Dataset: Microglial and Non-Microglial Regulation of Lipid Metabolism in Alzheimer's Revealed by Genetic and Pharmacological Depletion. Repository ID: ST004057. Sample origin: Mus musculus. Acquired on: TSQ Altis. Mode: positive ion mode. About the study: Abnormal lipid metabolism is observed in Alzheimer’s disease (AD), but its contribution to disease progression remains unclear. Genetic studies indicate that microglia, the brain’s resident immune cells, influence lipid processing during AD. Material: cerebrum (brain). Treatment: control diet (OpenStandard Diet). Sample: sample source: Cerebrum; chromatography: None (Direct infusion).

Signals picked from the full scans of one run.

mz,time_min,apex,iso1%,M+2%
878.1,5.40,1.9e5,-,-
977.4,5.40,1.7e5,-,-
943.9,5.41,3.0e5,-,-
974.7,5.41,2.5e5,-,-
940.0,5.41,2.4e5,-,-
856.8,5.42,3.4e5,-,-
853.3,5.42,3.3e5,-,-
749.0,5.42,2.9e5,-,-
874.1,5.42,2.2e5,-,-
951.5,5.42,2.2e5,-,-
706.0,5.42,2.0e5,-,-
998.1,5.44,4.7e5,-,-
826.2,5.44,3.0e5,-,-
992.4,5.44,2.5e5,72,-
970.5,5.44,2.4e5,-,-
997.3,5.44,2.3e5,-,-
967.3,5.44,2.0e5,-,-
962.5,5.44,2.0e5,-,-
899.4,5.45,4.0e5,-,-
906.4,5.45,2.3e5,-,-
726.3,5.45,1.9e5,-,-
676.8,5.45,1.9e5,-,-
988.1,5.45,1.8e5,-,-
964.2,5.45,1.7e5,-,-
879.3,5.46,2.2e5,-,-
949.6,5.46,2.2e5,-,-
621.6,5.46,2.0e5,-,-
717.6,5.48,6.8e5,-,-
995.9,5.48,2.7e5,-,-
994.2,5.48,2.4e5,-,-
904.6,5.48,2.2e5,-,-
891.8,5.49,8.5e5,-,-
890.6,5.49,5.7e5,-,-
904.1,5.49,1.8e5,-,-
958.8,5.49,1.7e5,-,-
968.9,5.50,2.3e5,-,-
986.5,5.50,2.0e5,-,-
666.6,5.50,1.8e5,-,-
987.6,5.52,2.1e5,-,-
995.2,5.52,1.8e5,-,-
638.8,5.52,1.8e5,-,-
704.1,5.52,1.7e5,-,-
691.3,5.53,4.4e5,-,-
976.0,5.53,1.9e5,-,-
861.6,5.54,5.0e5,-,-
611.6,5.54,2.6e5,-,-
972.9,5.54,2.2e5,75,-
905.9,5.54,2.2e5,-,-
990.0,5.54,2.0e5,-,-
983.1,5.54,1.8e5,-,-
650.1,5.54,1.8e5,-,-
918.7,5.56,4.1e5,-,-
861.9,5.56,2.9e5,-,-
943.5,5.56,2.1e5,-,-
962.8,5.56,2.0e5,-,-
958.2,5.56,2.0e5,-,-
968.2,5.56,1.8e5,-,-
977.9,5.56,1.7e5,-,-
878.7,5.57,2.9e5,-,-
922.4,5.57,2.9e5,85,-
882.1,5.57,2.4e5,-,-
658.0,5.57,2.0e5,-,-
881.5,5.58,2.9e5,-,-
953.7,5.58,2.4e5,-,-
952.5,5.58,2.0e5,-,-
637.8,5.58,1.9e5,-,-
932.3,5.58,1.8e5,-,-
988.6,5.60,2.3e5,-,-
634.9,5.60,2.3e5,-,-
698.3,5.60,2.1e5,-,-
955.3,5.60,2.1e5,-,-
906.7,5.60,2.0e5,-,-
708.7,5.61,3.6e5,-,-
845.7,5.61,3.5e5,-,-
979.4,5.61,2.1e5,-,-
889.4,5.61,1.9e5,-,-
985.0,5.61,1.8e5,84,-
730.3,5.62,3.2e5,-,-
938.7,5.62,2.5e5,-,-
955.8,5.62,2.3e5,-,-
608.5,5.62,1.8e5,-,-
927.8,5.64,5.9e5,47,-
926.8,5.64,2.8e5,-,-
621.0,5.64,2.6e5,-,-
614.5,5.64,2.6e5,-,-
940.5,5.64,2.3e5,-,-
721.2,5.64,2.1e5,-,-
976.6,5.64,2.1e5,-,-
826.7,5.65,6.9e5,-,-
675.3,5.66,4.7e5,-,-
929.5,5.66,2.3e5,-,-
965.6,5.66,2.3e5,-,-
973.0,5.66,2.0e5,-,-
893.8,5.68,1.1e6,-,-
892.9,5.68,4.8e5,-,-
920.6,5.68,2.4e5,-,-
910.1,5.68,2.4e5,-,-
947.1,5.68,2.0e5,-,-
665.3,5.68,1.9e5,-,-
982.2,5.68,1.8e5,-,-
703.1,5.68,1.7e5,-,-
673.5,5.69,4.2e5,-,-
942.6,5.69,2.5e5,-,-
886.9,5.69,2.3e5,-,-
956.1,5.69,2.0e5,-,-
689.0,5.70,2.9e5,-,-
966.6,5.70,2.3e5,-,-
641.2,5.70,2.2e5,-,-
993.2,5.70,1.8e5,-,-
872.0,5.72,2.5e5,-,-
985.8,5.72,2.4e5,-,-
699.0,5.72,2.1e5,-,-
927.4,5.72,2.1e5,-,-
863.3,5.72,2.0e5,-,-
989.0,5.72,2.0e5,-,-
978.8,5.72,1.9e5,-,-
656.6,5.72,1.8e5,-,-
649.0,5.72,1.7e5,-,-
748.5,5.73,5.4e5,-,-
729.5,5.73,3.8e5,-,-
874.7,5.73,3.5e5,-,-
657.4,5.73,3.4e5,-,-
677.5,5.73,2.8e5,-,-
714.0,5.73,2.6e5,-,-
671.8,5.73,2.4e5,-,-
909.7,5.73,2.4e5,-,-
860.0,5.73,2.4e5,-,-
945.8,5.73,2.3e5,-,-
749.8,5.74,4.2e5,-,-
711.8,5.74,2.3e5,-,-
876.1,5.74,2.2e5,-,-
968.2,5.74,2.0e5,-,-
857.8,5.76,8.5e5,-,-
941.3,5.76,2.4e5,-,-
890.1,5.76,2.4e5,-,-
981.0,5.76,2.2e5,-,-
908.5,5.76,2.1e5,-,-
986.8,5.76,2.1e5,-,-
665.0,5.76,1.7e5,-,-
980.5,5.77,2.3e5,-,-
925.5,5.77,2.2e5,-,-
939.3,5.77,1.8e5,-,-
934.3,5.77,1.8e5,-,-
607.1,5.77,1.7e5,-,-
667.4,5.78,3.3e5,-,-
936.7,5.78,3.2e5,-,-
721.5,5.78,2.9e5,-,-
931.6,5.78,2.2e5,-,-
935.9,5.78,2.1e5,-,-
666.5,5.78,2.0e5,-,-
992.7,5.78,1.9e5,-,-
714.9,5.80,2.3e5,-,-
953.0,5.80,2.0e5,-,-
966.1,5.81,2.0e5,-,-
976.9,5.81,1.9e5,-,-
975.0,5.81,1.8e5,-,-
671.6,5.82,3.7e5,-,-
647.7,5.82,2.3e5,-,-
640.1,5.82,1.8e5,-,-
978.5,5.82,1.7e5,-,-
638.5,5.84,2.4e5,-,-
921.2,5.84,2.2e5,-,-
662.0,5.84,2.1e5,-,-
940.1,5.84,2.1e5,-,-
969.0,5.84,2.1e5,-,-
964.3,5.84,1.9e5,77,-
986.3,5.84,1.8e5,-,-
639.5,5.85,3.9e5,-,-
892.0,5.85,3.0e5,-,-
901.9,5.85,2.3e5,-,-
908.4,5.85,2.2e5,-,-
664.4,5.85,1.7e5,-,-
997.8,5.85,1.7e5,-,-
826.3,5.86,3.6e5,-,-
716.1,5.86,2.2e5,-,-
937.2,5.86,2.1e5,-,-
881.0,5.86,1.9e5,-,-
993.6,5.86,1.8e5,-,-
641.4,5.88,4.0e5,45,-
709.1,5.88,3.1e5,-,-
870.3,5.88,2.6e5,-,-
874.5,5.88,2.4e5,-,-
990.0,5.88,2.1e5,99,-
643.8,5.89,2.0e5,-,-
663.0,5.89,2.0e5,-,-
746.3,5.91,3.8e5,-,-
901.1,5.91,3.2e5,-,-
940.8,5.91,2.8e5,-,-
951.7,5.91,2.4e5,-,-
950.0,5.91,2.4e5,-,-
928.1,5.91,2.1e5,-,-
918.2,5.91,2.1e5,-,-
998.0,5.91,2.0e5,-,-
899.4,5.92,3.6e5,-,-
717.8,5.92,3.0e5,-,-
906.3,5.92,2.4e5,-,-
921.6,5.92,2.3e5,-,-
667.7,5.92,2.1e5,-,-
643.1,5.92,2.1e5,-,-
617.0,5.92,1.7e5,-,-
685.6,5.93,2.8e5,-,-
635.9,5.93,2.0e5,-,-
931.2,5.93,2.0e5,-,-
998.7,5.93,1.8e5,-,-
708.2,5.95,3.0e5,-,-
862.9,5.95,2.6e5,-,-
925.1,5.95,2.1e5,-,-
655.7,5.95,2.1e5,-,-
625.7,5.95,1.9e5,-,-
927.8,5.96,2.6e5,-,-
907.8,5.96,2.6e5,84,-
874.9,5.96,2.5e5,-,-
945.4,5.96,2.3e5,-,-
958.2,5.96,2.1e5,-,-
873.0,5.96,1.9e5,-,-
706.2,5.96,1.8e5,-,-
903.1,5.97,2.5e5,-,-
945.0,5.97,2.4e5,-,-
906.7,5.99,2.4e5,-,-
911.1,5.99,2.3e5,-,-
713.9,5.99,1.9e5,-,-
995.8,6.00,3.9e5,-,-
994.8,6.00,3.4e5,-,-
827.5,6.00,3.3e5,-,-
994.0,6.00,3.3e5,-,-
621.1,6.00,3.0e5,-,-
903.7,6.00,2.7e5,-,-
971.5,6.00,2.4e5,-,-
690.7,6.00,2.3e5,-,-
687.0,6.00,2.0e5,-,-
990.4,6.00,1.9e5,-,-
929.0,6.00,1.8e5,-,-
891.0,6.01,2.9e5,-,-
729.8,6.01,2.6e5,-,-
947.7,6.01,2.2e5,-,-
961.3,6.01,2.1e5,-,-
970.0,6.01,2.0e5,-,-
981.1,6.01,1.8e5,-,-
927.2,6.01,1.7e5,-,-
975.0,6.01,1.7e5,-,-
949.6,6.03,2.6e5,-,-
641.7,6.03,2.0e5,-,-
904.0,6.03,2.0e5,-,-
712.7,6.03,1.8e5,-,-
959.6,6.04,3.3e5,96,-
659.1,6.04,3.1e5,-,-
958.7,6.04,2.9e5,-,-
729.1,6.04,2.4e5,-,-
988.5,6.04,2.0e5,-,-
985.1,6.04,1.8e5,-,-
859.6,6.05,7.5e5,-,-
733.2,6.05,3.3e5,-,-
970.6,6.05,2.7e5,-,-
998.4,6.05,2.3e5,-,-
930.7,6.05,2.3e5,-,-
938.2,6.05,2.0e5,-,-
649.1,6.05,2.0e5,-,-
721.2,6.05,2.0e5,-,-
637.9,6.05,1.8e5,-,-
923.8,6.07,2.3e5,-,-
719.0,6.07,2.1e5,-,-
949.9,6.07,1.8e5,-,-
715.6,6.08,1.0e6,-,-
714.6,6.08,5.3e5,-,-
918.7,6.08,3.9e5,66,-
917.7,6.08,3.3e5,-,-
987.6,6.08,2.1e5,-,-
957.0,6.08,2.0e5,-,-
667.1,6.08,1.8e5,-,-
935.8,6.09,3.4e5,-,-
934.8,6.09,2.3e5,-,-
989.7,6.09,2.3e5,-,-
685.0,6.09,2.3e5,-,-
941.2,6.09,1.9e5,-,-
945.8,6.11,3.9e5,-,-
944.8,6.11,3.6e5,-,-
689.1,6.11,2.3e5,-,-
678.5,6.11,2.3e5,-,-
909.5,6.11,2.2e5,-,-
919.4,6.11,2.1e5,-,-
979.2,6.11,2.0e5,-,-
878.1,6.11,2.0e5,-,-
861.1,6.11,1.9e5,-,-
844.1,6.12,3.0e5,-,-
716.0,6.12,2.9e5,-,-
942.9,6.12,2.8e5,-,-
952.8,6.12,1.7e5,-,-
611.0,6.12,1.7e5,-,-
894.8,6.13,8.0e5,-,-
663.5,6.13,3.2e5,-,-
892.3,6.13,2.9e5,-,-
871.2,6.13,2.3e5,-,-
609.6,6.13,2.0e5,-,-
650.2,6.13,1.7e5,-,-
671.4,6.15,3.2e5,-,-
707.2,6.15,3.0e5,-,-
905.4,6.15,2.5e5,-,-
954.6,6.15,2.1e5,-,-
674.4,6.16,9.8e5,-,-
672.8,6.16,6.8e5,-,-
944.2,6.16,2.1e5,-,-
710.3,6.17,3.2e5,-,-
887.0,6.17,2.6e5,-,-
928.6,6.17,2.4e5,-,-
973.6,6.17,1.9e5,-,-
995.9,6.17,1.8e5,-,-
676.8,6.17,1.8e5,-,-
705.7,6.19,2.5e5,-,-
959.2,6.19,2.3e5,-,-
985.8,6.19,2.2e5,-,-
924.2,6.19,1.8e5,91,-
881.4,6.20,2.8e5,-,-
925.6,6.20,2.5e5,-,-
953.9,6.20,2.1e5,-,-
992.4,6.20,1.8e5,-,-
891.0,6.20,1.8e5,-,-
671.7,6.21,9.3e5,-,-
967.3,6.21,2.3e5,-,-
927.5,6.21,2.0e5,-,-
896.7,6.23,3.7e5,-,-
893.0,6.23,3.1e5,-,-
882.2,6.23,2.9e5,-,-
687.9,6.23,2.6e5,-,-
618.7,6.23,2.3e5,-,-
999.4,6.23,2.2e5,-,-
940.9,6.24,2.5e5,-,-
987.1,6.24,2.2e5,-,-
966.0,6.24,1.9e5,-,-
671.4,6.25,3.3e5,-,-
942.0,6.25,3.0e5,-,-
903.1,6.25,2.3e5,-,-
665.4,6.25,2.1e5,-,-
980.8,6.25,2.0e5,-,-
954.2,6.25,1.9e5,-,-
911.9,6.27,3.1e5,91,-
904.7,6.27,2.2e5,-,-
996.8,6.27,2.1e5,-,-
667.1,6.27,2.0e5,-,-
995.5,6.27,2.0e5,96,-
622.1,6.27,1.9e5,-,-
992.8,6.27,1.9e5,-,-
933.3,6.27,1.8e5,-,-
717.3,6.29,5.0e5,-,-
651.8,6.29,2.4e5,-,-
969.5,6.29,2.0e5,-,-
852.1,6.31,3.4e5,-,-
998.7,6.31,2.4e5,-,-
912.5,6.31,2.3e5,-,-
945.3,6.31,2.3e5,-,-
920.6,6.31,2.1e5,-,-
609.3,6.31,2.1e5,-,-
993.5,6.31,1.8e5,-,-
983.9,6.32,2.8e5,-,-
677.7,6.32,2.5e5,-,-
940.5,6.32,2.3e5,86,-
626.3,6.32,2.1e5,-,-
655.1,6.32,2.0e5,-,-
965.6,6.32,2.0e5,-,-
610.4,6.32,1.8e5,-,-
877.3,6.32,1.8e5,-,-
876.3,6.33,1.8e5,-,-
949.6,6.33,1.7e5,-,-
687.0,6.35,2.9e5,-,-
688.9,6.35,2.3e5,-,-
616.7,6.35,2.2e5,-,-
966.8,6.35,2.1e5,-,-
690.9,6.35,2.0e5,-,-
937.2,6.35,2.0e5,-,-
968.3,6.35,1.8e5,-,-
713.1,6.35,1.7e5,-,-
657.5,6.36,4.5e5,-,-
908.9,6.36,2.7e5,-,-
953.0,6.36,2.1e5,-,-
985.8,6.36,2.1e5,93,-
982.6,6.36,2.1e5,-,-
976.4,6.36,2.1e5,-,-
611.7,6.36,2.0e5,-,-
927.1,6.36,2.0e5,-,-
929.4,6.37,2.1e5,-,-
610.6,6.37,2.1e5,-,-
647.9,6.37,2.0e5,-,-
958.4,6.37,1.9e5,-,-
931.0,6.39,2.6e5,-,-
982.9,6.39,2.3e5,-,-
988.1,6.39,1.8e5,-,-
748.7,6.40,3.7e5,-,-
872.2,6.40,2.2e5,-,-
957.0,6.40,2.1e5,-,-
870.2,6.40,2.1e5,-,-
982.0,6.40,1.9e5,-,-
707.1,6.40,1.8e5,-,-
924.2,6.40,1.7e5,-,-
845.7,6.41,2.8e5,-,-
637.4,6.41,2.5e5,-,-
927.8,6.41,2.4e5,-,-
935.5,6.41,2.3e5,88,-
888.1,6.41,1.7e5,-,-
619.4,6.43,5.4e5,-,-
939.7,6.43,2.7e5,-,-
881.0,6.43,2.6e5,-,-
